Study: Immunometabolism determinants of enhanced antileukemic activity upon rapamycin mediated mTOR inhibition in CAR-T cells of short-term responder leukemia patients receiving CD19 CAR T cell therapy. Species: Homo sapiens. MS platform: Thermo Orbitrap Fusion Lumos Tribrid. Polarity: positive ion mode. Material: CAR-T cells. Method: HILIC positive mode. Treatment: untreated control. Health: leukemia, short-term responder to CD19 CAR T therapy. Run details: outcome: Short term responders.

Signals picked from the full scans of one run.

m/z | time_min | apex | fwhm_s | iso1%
408.3686 | 1.43 | 1.3e5 | 30 | -
780.5519 | 1.43 | 1.1e5 | 5 | -
222.1490 | 1.44 | 1.7e5 | 17 | -
700.5268 | 1.44 | 1.2e5 | 4 | -
81.0699 | 1.45 | 1.6e5 | 27 | -
655.3145 | 1.45 | 1.4e5 | 3 | -
232.9981 | 1.46 | 1.8e5 | 10 | -
239.1491 | 1.47 | 8.6e5 | 29 | -
144.9869 | 1.47 | 8.0e5 | 16 | -
144.9851 | 1.47 | 4.9e5 | 8 | -
185.9586 | 1.47 | 3.2e5 | 3 | -
217.1048 | 1.47 | 2.2e5 | 8 | -
372.1017 | 1.47 | 2.0e5 | 79 | -
512.4154 | 1.49 | 1.9e5 | 19 | -
125.0961 | 1.49 | 1.2e5 | 22 | -
344.2279 | 1.50 | 5.3e5 | 34 | -
117.0658 | 1.50 | 1.5e5 | 13 | -
300.2019 | 1.51 | 4.9e5 | 28 | -
283.1753 | 1.51 | 3.6e5 | 30 | -
628.1948 | 1.51 | 2.6e5 | 66 | -
389.2576 | 1.51 | 1.4e5 | 14 | -
256.1756 | 1.52 | 2.7e5 | 28 | -
100.1121 | 1.52 | 1.4e5 | 11 | -
124.0585 | 1.53 | 3.1e5 | 2 | -
187.9569 | 1.53 | 1.3e5 | 14 | -
373.0982 | 1.53 | 1.3e5 | 33 | -
240.1525 | 1.55 | 1.1e5 | 20 | -
336.3262 | 1.56 | 2.5e5 | 28 | -
121.0841 | 1.56 | 2.5e5 | 10 | -
144.9751 | 1.56 | 2.3e5 | 3 | -
330.2640 | 1.56 | 2.3e5 | 27 | -
327.2014 | 1.56 | 2.0e5 | 27 | -
295.1907 | 1.56 | 1.3e5 | 14 | -
151.1118 | 1.56 | 1.1e5 | 19 | -
190.0976 | 1.56 | 1.1e5 | 13 | -
289.2570 | 1.57 | 5.2e5 | 231 | -
228.2324 | 1.57 | 2.9e5 | 32 | -
429.0888 | 1.57 | 1.9e5 | 29 | -
169.0859 | 1.57 | 1.7e5 | 21 | -
702.2136 | 1.57 | 1.5e5 | 40 | -
292.2273 | 1.57 | 1.2e5 | 14 | -
196.1333 | 1.57 | 1.1e5 | 9 | -
95.0491 | 1.57 | 1.1e5 | 7 | -
97.0760 | 1.58 | 7.3e5 | 16 | -
554.1759 | 1.58 | 2.2e5 | 30 | -
237.1122 | 1.58 | 1.2e5 | 20 | -
295.2269 | 1.58 | 1.1e5 | 16 | -
348.2017 | 1.58 | 1.1e5 | 23 | -
311.1856 | 1.59 | 3.8e5 | 10 | -
321.3154 | 1.59 | 1.3e5 | 30 | -
94.0651 | 1.59 | 1.3e5 | 29 | -
279.0934 | 1.60 | 3.1e5 | 344 | -
123.1168 | 1.60 | 2.0e5 | 41 | -
99.0441 | 1.60 | 1.7e5 | 20 | -
209.1536 | 1.60 | 1.7e5 | 59 | -
270.2428 | 1.60 | 1.3e5 | 22 | -
127.1230 | 1.60 | 1.2e5 | 23 | -
408.2231 | 1.60 | 1.2e5 | 17 | -
274.1649 | 1.60 | 1.2e5 | 18 | -
297.2426 | 1.60 | 1.1e5 | 17 | -
166.0975 | 1.61 | 1.0e6 | 25 | 10
123.0804 | 1.61 | 6.4e5 | 345 | -
165.1134 | 1.61 | 6.0e5 | 24 | -
352.3211 | 1.61 | 3.1e5 | 68 | 31
198.1277 | 1.61 | 2.2e5 | 12 | -
153.0910 | 1.61 | 1.4e5 | 20 | -
292.1910 | 1.61 | 1.1e5 | 9 | -
105.9535 | 1.62 | 8.3e5 | 17 | -
145.9791 | 1.62 | 5.0e5 | 14 | -
233.9150 | 1.62 | 4.8e5 | 6 | -
235.9132 | 1.62 | 3.6e5 | 5 | -
111.0804 | 1.62 | 2.4e5 | 19 | -
482.4049 | 1.62 | 2.3e5 | 31 | -
147.9773 | 1.62 | 2.2e5 | 8 | -
121.1012 | 1.62 | 2.1e5 | 17 | -
196.0716 | 1.62 | 1.6e5 | 3 | -
387.2893 | 1.62 | 1.5e5 | 7 | -
152.1070 | 1.62 | 1.5e5 | 10 | -
169.0971 | 1.62 | 1.4e5 | 9 | -
117.1022 | 1.62 | 1.2e5 | 10 | -
139.1117 | 1.62 | 1.2e5 | 8 | -
153.1022 | 1.62 | 1.2e5 | 10 | -
95.0855 | 1.63 | 3.1e5 | 241 | -
385.2737 | 1.63 | 2.1e5 | 8 | -
531.4079 | 1.63 | 2.1e5 | 12 | -
665.4609 | 1.63 | 1.6e5 | 26 | -
209.1172 | 1.63 | 1.4e5 | 62 | -
251.1643 | 1.63 | 1.3e5 | 3 | -
378.2122 | 1.63 | 1.2e5 | 36 | -
361.2736 | 1.63 | 1.2e5 | 12 | -
548.3277 | 1.63 | 1.1e5 | 8 | -
450.2703 | 1.63 | 1.1e5 | 9 | -
81.0447 | 1.64 | 7.1e5 | 16 | -
207.1240 | 1.64 | 4.4e5 | 253 | -
139.0754 | 1.64 | 1.7e5 | 15 | -
299.0619 | 1.64 | 1.6e5 | 30 | -
212.1282 | 1.64 | 1.2e5 | 16 | -
310.2015 | 1.65 | 3.3e5 | 242 | -
248.0590 | 1.65 | 1.9e5 | 66 | -
496.4208 | 1.65 | 1.6e5 | 43 | -
